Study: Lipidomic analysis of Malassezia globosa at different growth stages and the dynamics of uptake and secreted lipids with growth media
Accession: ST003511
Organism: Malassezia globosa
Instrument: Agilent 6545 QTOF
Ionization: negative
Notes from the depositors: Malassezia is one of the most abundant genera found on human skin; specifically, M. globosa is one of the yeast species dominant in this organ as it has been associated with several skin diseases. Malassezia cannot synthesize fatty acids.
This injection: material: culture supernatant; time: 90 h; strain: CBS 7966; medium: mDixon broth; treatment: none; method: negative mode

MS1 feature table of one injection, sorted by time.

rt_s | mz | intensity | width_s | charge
51 | 409.002 | 1.5e3 | 4 | -
51 | 352.994 | 1.4e3 | 5 | -
51 | 483.114 | 1.4e3 | 2 | -
51 | 183.103 | 1.4e3 | 5 | -
51 | 527.299 | 1.3e3 | 3 | -
51 | 532.291 | 1.1e3 | 5 | -
51 | 848.888 | 1.1e3 | 6 | 1
51 | 341.199 | 1.0e3 | 2 | -
51 | 153.016 | 1.0e3 | 7 | -
51 | 1416.900 | 1.0e3 | 2 | 1
51 | 647.199 | 9.8e2 | 3 | -
51 | 113.098 | 2.2e3 | 2 | -
51 | 937.598 | 2.1e3 | 2 | 1
51 | 846.983 | 1.4e3 | 4 | 1
51 | 422.938 | 1.3e3 | 4 | -
51 | 726.994 | 1.3e3 | 3 | 1
51 | 158.976 | 1.2e3 | 6 | -
51 | 725.997 | 1.2e3 | 3 | -
51 | 269.140 | 1.1e3 | 4 | -
51 | 1438.885 | 1.0e3 | 2 | 1
51 | 488.106 | 1.0e3 | 2 | -
51 | 461.020 | 9.3e2 | 4 | -
51 | 633.183 | 9.2e2 | 3 | -
52 | 770.315 | 2.4e3 | 4 | -
52 | 273.171 | 1.9e3 | 2 | -
52 | 160.106 | 1.4e3 | 2 | -
52 | 724.996 | 1.3e3 | 3 | -
52 | 697.930 | 1.1e3 | 4 | -
52 | 723.928 | 1.0e3 | 4 | 1
52 | 504.299 | 9.6e2 | 2 | -
52 | 772.317 | 1.3e3 | 4 | -
52 | 906.950 | 9.8e2 | 4 | -
52 | 396.996 | 9.2e2 | 3 | -
52 | 511.305 | 1.7e3 | 2 | -
52 | 384.979 | 1.4e3 | 2 | -
52 | 395.996 | 1.2e3 | 3 | -
52 | 936.600 | 1.1e3 | 3 | -
53 | 271.156 | 1.8e3 | 3 | -
53 | 411.996 | 1.3e3 | 3 | -
53 | 464.993 | 1.1e3 | 3 | -
